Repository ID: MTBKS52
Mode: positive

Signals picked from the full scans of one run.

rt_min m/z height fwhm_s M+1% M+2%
6.11 128.956 8.4e1 12 - -
6.11 331.088 5.6e1 7 - -
6.11 711.211 3.6e1 5 - -
6.11 145.938 1.6e1 10 - -
6.12 111.984 2.7e1 5 - -
6.12 211.145 1.3e1 5 - -
6.13 156.982 1.1e1 8 - -
6.14 787.241 1.8e1 4 - -
6.15 817.247 6.0e1 5 - -
6.15 865.271 4.4e1 5 - -
6.15 110.017 1.8e1 8 - -
6.16 112.021 2.5e1 3 - -
6.19 335.078 4.0e1 3 - -
6.19 114.970 1.4e1 4 - -
6.20 139.989 1.4e1 5 - -
6.20 1048.768 1.2e1 6 - -
6.21 113.967 8.0e1 30 - -
6.21 285.178 1.6e1 4 - -
6.22 154.995 1.9e1 5 - -
6.23 141.967 6.2e1 10 - -
6.23 825.387 2.3e1 3 - -
6.23 1129.901 6.1e0 5 - -
6.24 823.358 1.2e2 5 - -
6.24 110.021 2.3e1 5 - -
6.26 316.163 2.7e1 4 - -
6.28 287.060 9.1e1 4 - -
6.29 797.273 2.0e1 5 - -
6.29 711.188 2.0e1 4 - -
6.30 493.138 1.1e1 5 - -
6.31 1461.685 4.0e1 4 - -
6.31 100.510 1.5e1 4 - -
6.32 161.138 8.4e1 3 - -
6.32 422.273 2.5e1 4 - -
6.33 115.966 1.4e1 4 - -
6.33 481.320 7.7e1 3 - -
6.33 197.157 7.6e1 3 - -
6.33 301.256 4.7e1 3 - -
6.34 127.040 1.5e1 5 - -
6.35 669.202 8.0e1 4 36 -
6.35 725.286 3.2e1 3 - -
6.36 447.226 1.2e2 5 - -
6.36 478.153 8.4e1 4 - -
6.36 475.118 3.1e1 4 - -
6.36 1023.366 1.3e1 6 - -
6.38 110.020 2.0e1 6 - -
6.38 139.990 1.9e1 4 - -
6.38 149.955 9.1e0 3 - -
6.43 112.017 4.4e1 17 - -
6.43 979.320 1.9e1 2 - -
6.44 169.980 1.7e1 6 - -
6.44 130.971 8.1e1 20 - -
6.44 128.954 6.9e1 7 - -
6.45 1123.059 2.2e1 4 - -
6.48 182.987 1.6e1 6 - -
6.48 671.181 1.0e1 6 - -
6.49 139.029 8.1e0 6 - -
6.49 111.513 1.1e1 3 - -
6.51 115.967 2.0e1 10 - -
6.51 145.943 1.9e1 5 - -
6.51 846.097 1.4e1 3 - -
6.53 789.309 2.2e1 5 - -
6.54 111.976 1.2e1 5 - -
6.55 128.956 6.8e1 3 - -
6.55 1464.032 1.1e1 5 - -
6.56 690.339 1.4e1 4 - -
6.56 114.971 1.4e1 5 - -
6.57 100.507 1.8e1 7 - -
6.57 509.145 1.4e1 5 - -
6.58 112.021 2.4e1 4 - -
6.58 1461.872 2.3e1 4 - -
6.60 139.990 1.9e1 6 - -
6.60 110.017 2.0e1 5 - -
6.61 128.958 6.8e1 4 - -
6.61 652.236 1.2e1 3 - -
6.62 141.967 5.5e1 5 - -
6.63 100.513 1.4e1 4 - -
6.64 549.316 6.8e1 4 - -
6.65 113.966 8.2e1 35 - -
6.66 112.016 3.6e1 6 - -
6.66 112.959 1.4e1 5 - -
6.66 171.142 5.1e0 4 - -
6.68 186.965 4.9e1 6 - -
6.69 156.978 1.5e1 4 - -
6.69 1705.394 1.1e1 5 - -
6.72 789.291 7.0e0 5 - -
6.74 115.971 2.2e1 5 - -
6.75 100.505 1.5e1 8 - -
6.76 130.972 7.5e1 15 - -
6.76 145.948 1.4e1 6 - -
6.77 110.022 2.1e1 3 - -
6.77 865.277 1.2e1 4 - -
6.78 141.963 5.8e1 15 - -
6.79 182.994 1.6e1 4 - -
6.81 100.511 1.8e1 4 - -
6.81 156.971 1.2e1 6 - -
6.86 111.984 2.4e1 7 - -
6.87 177.062 8.5e0 8 - -
6.87 130.969 7.2e1 8 - -
6.88 149.022 8.1e0 4 - -
6.89 128.956 7.6e1 32 - -
6.89 100.508 1.9e1 5 - -
6.90 271.200 7.1e1 5 - -
6.91 179.145 8.5e0 4 - -
6.92 131.982 7.1e0 6 - -
6.93 186.964 5.4e1 7 - -
6.93 114.974 1.4e1 6 - -
6.93 113.013 1.0e1 4 - -
6.93 705.210 8.1e0 4 - -
6.94 109.028 1.0e1 5 - -
6.95 446.094 2.6e1 2 - -
6.98 130.970 8.0e1 12 - -
6.98 113.965 7.0e1 12 - -
6.98 112.961 1.7e1 6 - -
6.99 141.967 6.7e1 11 - -
6.99 616.293 4.8e1 5 - -
6.99 171.993 1.3e1 5 - -
6.99 142.966 7.9e0 4 - -
7.00 112.019 4.2e1 4 - -
7.00 145.933 1.2e1 4 - -
7.01 211.137 1.7e1 5 - -
7.02 557.167 8.7e1 3 - -
7.02 159.963 1.2e1 7 - -
7.05 186.964 5.6e1 10 - -
7.05 112.016 3.3e1 4 - -
7.05 428.031 1.5e1 4 - -
7.06 430.006 3.2e1 3 - -
7.07 110.020 2.2e1 5 - -
7.07 1704.887 1.6e1 4 - -
7.07 127.042 6.1e0 5 - -
7.08 139.995 1.7e1 5 - -
7.08 126.972 1.0e1 4 - -
7.10 112.012 2.7e1 5 - -
7.11 128.953 6.3e1 5 - -
7.12 115.974 1.0e1 2 - -
7.12 117.966 5.1e0 4 - -
7.13 169.977 1.1e1 3 - -
7.14 1089.513 1.6e1 4 - -
7.14 349.172 1.4e1 3 - -
7.15 347.252 4.7e1 4 - -
7.15 308.089 2.0e1 4 - -
7.15 109.100 1.5e1 4 - -
7.16 159.121 1.3e2 4 - -
7.16 1092.536 9.7e1 3 - -
7.16 594.292 9.3e1 3 - -
7.16 719.377 8.1e1 5 - -
7.16 692.369 7.9e1 4 - -
7.17 196.146 1.0e2 4 - -
7.17 135.122 7.6e1 5 - -
7.17 267.072 6.9e1 4 - -
7.17 107.089 4.8e1 6 - -
7.17 167.147 4.7e1 3 - -
7.17 125.096 2.5e1 5 - -
7.17 121.101 2.4e1 2 - -
7.18 706.372 5.8e1 3 - -
7.20 1462.395 1.2e1 4 - -
7.23 139.990 1.7e1 4 - -
7.23 158.003 9.4e0 4 - -
7.25 112.021 3.4e1 8 - -
7.25 115.966 2.6e1 3 - -
7.26 171.988 1.1e1 5 - -
7.26 151.119 5.1e0 3 - -
7.26 1463.789 1.0e1 4 - -
7.27 128.954 7.7e1 14 - -
7.27 1461.524 1.3e1 4 - -
7.28 141.964 6.8e1 4 - -
7.29 159.975 1.7e1 4 - -
7.30 549.144 6.9e1 4 - -
7.30 111.517 1.2e1 4 - -
7.31 117.969 8.1e0 4 - -
7.31 169.990 2.1e1 4 - -
7.33 115.964 1.8e1 3 - -
7.35 111.020 1.1e2 24 - -
7.35 275.906 1.1e1 3 - -
7.35 145.932 1.0e1 7 - -
7.36 186.969 4.8e1 6 - -
7.36 139.990 1.9e1 6 - -
7.37 543.281 2.8e1 4 - -
7.37 112.518 9.1e0 6 - -
7.39 113.966 7.0e1 10 - -
7.41 1461.420 2.2e1 4 - -
7.42 396.227 1.0e2 4 - -
7.42 113.969 7.3e1 12 - -
7.42 149.957 8.4e0 6 - -
7.44 112.954 1.3e1 9 - -
7.45 112.019 3.3e1 5 - -
7.45 102.087 6.1e0 4 - -
7.46 128.957 7.0e1 9 - -
7.47 269.181 2.7e1 6 - -
7.48 169.982 1.9e1 4 - -
7.49 110.022 3.5e1 10 - -
7.49 111.981 2.7e1 9 - -
7.51 105.068 1.7e1 4 - -
7.52 556.145 1.2e1 2 - -
7.52 107.086 1.1e1 3 - -
7.53 323.085 1.3e2 3 - -
7.53 238.071 9.5e1 3 - -
7.53 324.074 1.7e1 5 - -
7.53 100.508 1.6e1 4 - -
7.53 114.077 9.1e0 6 - -
7.54 128.953 4.9e1 5 - -
7.54 525.147 3.4e1 2 - -
7.54 180.101 1.8e1 3 - -
7.59 171.993 1.0e1 4 - -
7.59 159.118 1.3e2 4 - -
7.59 1097.578 1.2e2 4 74 -
7.59 135.119 1.0e2 4 - -
7.59 696.401 7.4e1 5 - -
7.59 1102.585 3.3e1 3 - -
7.59 1048.667 2.9e1 4 - -
7.59 769.317 1.3e1 5 - -
7.60 713.422 1.3e2 3 - -
7.60 133.106 1.0e2 3 - -
7.60 313.246 8.9e1 3 - -
7.60 151.117 7.1e1 4 - -
7.60 362.298 6.6e1 6 - -
7.60 661.502 6.4e1 3 - -
7.60 1049.689 2.8e1 4 - -
7.60 161.129 1.8e1 3 - -
7.61 117.071 2.0e1 4 - -
7.62 612.308 8.0e1 3 47 -
7.62 165.134 6.3e1 6 - -
7.63 147.125 4.7e1 4 - -
7.64 112.019 4.0e1 4 - -
7.64 114.073 8.1e0 6 - -
7.64 158.970 1.2e2 4 - -
7.64 141.966 6.0e1 4 - -
7.64 115.965 1.6e1 5 - -
7.67 599.329 6.1e1 3 - -
7.67 601.310 5.4e1 3 - -
7.67 422.235 2.1e1 3 - -
7.68 137.134 1.1e2 4 - -
7.68 269.233 3.5e1 4 - -
7.68 505.221 2.0e1 3 - -
7.68 802.345 1.3e1 4 - -
7.69 753.320 3.0e1 4 - -
7.69 101.064 1.8e1 4 - -
7.69 109.065 9.3e0 5 - -
7.70 119.087 1.3e2 4 - -
7.70 135.120 1.3e2 4 - -
7.70 749.320 1.2e2 4 - -
7.70 480.244 1.1e2 3 - -
7.70 273.089 9.5e1 3 - -
7.70 121.105 7.8e1 4 - -
7.70 198.168 6.6e1 3 - -
7.70 123.084 5.6e1 3 - -
7.70 504.229 5.4e1 5 - -
7.70 268.085 5.4e1 4 - -
7.70 488.236 3.6e1 5 - -
7.70 751.321 3.6e1 2 - -
7.70 115.078 2.7e1 3 - -
7.70 309.101 2.3e1 4 - -
7.70 134.108 1.7e1 4 - -
7.70 275.091 1.6e1 6 - -
7.70 105.070 6.1e1 5 - -
7.70 536.162 4.7e1 4 - -
7.70 101.077 7.1e0 6 - -
7.71 349.202 1.3e1 3 - -
7.75 156.988 1.4e1 3 - -
7.75 115.970 2.2e1 8 - -
7.76 113.012 9.9e0 4 - -
7.77 155.991 5.7e0 7 - -
7.78 143.962 2.0e1 5 - -
7.79 100.507 1.5e1 5 - -
7.80 112.952 9.1e0 5 - -
7.82 158.003 7.1e0 3 - -
7.82 102.506 4.7e0 7 - -
7.83 186.963 6.3e1 4 - -
7.84 351.223 3.6e1 5 - -
7.84 155.001 1.9e1 6 - -
7.84 114.070 1.0e1 4 - -
7.84 137.982 8.0e0 5 - -
7.84 185.985 5.1e0 5 - -
7.85 166.002 7.1e0 3 - -
7.86 141.964 6.2e1 6 - -
7.88 141.967 7.9e1 11 17 -
7.88 139.989 3.0e1 3 - -
7.88 140.990 1.3e1 5 - -
7.88 161.141 1.0e1 4 - -
7.89 199.181 1.1e1 5 - -
7.89 201.000 6.1e0 4 - -
7.91 112.953 1.4e1 3 - -
7.91 110.020 3.3e1 14 - -
7.91 684.319 1.3e1 6 - -
7.92 149.037 5.1e0 4 - -
7.93 171.999 1.9e1 5 - -
7.93 111.524 1.7e1 15 - -
7.93 1461.653 1.6e1 8 - -
7.93 143.957 1.2e1 8 - -
7.94 143.982 1.0e1 4 - -
7.94 236.976 6.1e0 3 - -
7.95 608.314 4.5e1 3 - -
7.95 532.315 3.5e1 5 - -
7.95 487.275 2.8e1 3 - -
7.95 117.965 1.2e1 4 - -
7.96 531.297 1.1e2 4 - -
7.96 283.254 6.5e1 2 - -
7.96 241.894 1.7e1 3 - -
7.97 115.966 2.2e1 3 - -
7.97 1461.157 1.1e1 6 - -
7.98 179.152 9.0e0 3 - -
7.99 114.077 1.4e1 6 - -
7.99 131.973 8.0e0 6 - -
8.00 141.970 6.5e1 6 - -
8.01 112.016 5.3e1 18 - -
8.02 154.995 2.2e1 4 - -
8.02 141.001 1.4e1 4 - -
8.02 169.987 2.8e1 6 - -
8.02 201.032 8.1e0 6 - -
8.03 137.981 7.0e0 4 - -
8.06 186.965 6.4e1 6 - -
8.06 117.960 1.4e1 3 - -
8.07 139.025 1.1e1 3 - -
8.08 393.115 4.2e1 3 - -
8.08 110.017 3.2e1 12 - -
8.08 139.985 2.4e1 7 - -
8.08 576.154 5.0e1 3 - -
8.08 100.506 1.9e1 5 - -
8.08 581.185 7.1e0 3 - -
8.11 100.511 1.9e1 14 - -
8.12 126.968 9.4e0 3 - -
8.12 352.267 3.0e0 4 - -
8.13 113.967 8.7e1 34 - -
8.13 102.094 8.8e0 5 - -
8.13 130.969 6.4e1 8 - -
8.13 253.918 4.1e0 4 - -
8.15 156.966 7.6e0 5 - -
8.16 130.017 5.4e0 5 - -
8.17 125.975 6.4e0 5 - -
8.18 111.983 3.1e1 7 - -
8.18 570.167 1.5e1 4 - -
8.18 111.521 1.3e1 8 - -
8.18 114.968 1.2e1 3 - -
8.19 130.973 7.3e1 5 - -
8.19 186.962 6.4e1 8 - -
8.19 102.503 3.9e0 5 - -
8.20 143.963 1.9e1 4 - -
8.20 151.951 5.1e0 4 - -
8.21 110.021 3.0e1 6 - -
8.22 100.514 1.8e1 5 - -
8.23 182.983 1.5e1 2 - -
8.23 113.061 4.1e0 3 - -
8.23 415.245 3.0e0 5 - -
8.24 186.967 5.8e1 4 - -
8.24 101.071 6.1e0 5 - -
8.24 112.016 5.8e1 8 - -
8.24 169.982 2.2e1 5 - -
8.25 131.967 5.1e0 3 - -
8.25 110.519 5.1e0 5 - -
8.26 100.011 5.1e0 3 - -
8.27 141.967 8.0e1 8 - -
8.29 115.971 2.9e1 2 - -
8.29 153.007 7.1e0 5 - -
8.30 159.974 1.8e1 5 - -
8.30 112.961 2.0e1 4 - -
8.30 126.967 1.5e1 4 - -
8.30 153.985 1.0e1 5 - -
8.31 117.963 9.3e0 3 - -
8.32 115.968 2.3e1 4 - -
8.32 143.963 1.1e1 4 - -
8.33 186.967 7.0e1 4 - -
8.34 165.989 1.1e1 4 - -
8.35 139.030 7.1e0 4 - -
8.35 102.027 4.1e0 3 - -
8.36 114.969 1.4e1 6 - -
8.36 141.003 1.2e1 8 - -
8.38 102.512 6.1e0 7 - -
8.39 186.964 5.7e1 5 - -
8.39 100.509 2.8e1 42 - -
8.40 236.966 6.2e0 6 - -
8.41 143.959 1.5e1 4 - -
8.41 176.985 8.1e0 3 - -
8.41 144.997 5.1e0 5 - -
8.41 159.961 1.2e1 5 - -
8.42 130.973 7.9e1 5 - -
8.42 110.019 2.8e1 10 - -
8.43 117.930 7.1e0 6 - -
8.45 141.967 7.2e1 4 17 23
8.45 111.980 2.6e1 9 - -
8.46 111.523 1.6e1 4 - -
8.46 242.906 5.2e0 4 - -
8.46 101.503 4.1e0 3 - -
8.47 142.965 1.2e1 4 - -
8.48 115.973 2.9e1 5 - -
8.48 101.070 1.0e1 4 - -
8.48 131.986 5.1e0 4 - -
8.50 111.988 2.9e1 5 - -
8.50 139.025 1.0e1 4 - -
8.52 100.013 1.1e1 5 - -
8.52 265.111 6.7e1 3 - -
8.52 102.035 6.1e0 4 - -
8.53 128.956 8.0e1 74 - -
8.53 110.018 2.7e1 3 - -
8.54 114.971 1.5e1 5 - -
8.54 114.073 1.0e1 4 - -
8.56 144.993 1.0e1 5 - -
8.57 169.986 1.9e1 3 - -
8.57 126.974 9.7e0 5 - -
8.57 236.936 8.5e0 3 - -
8.57 115.965 2.1e1 4 - -
8.58 113.017 9.8e0 4 - -
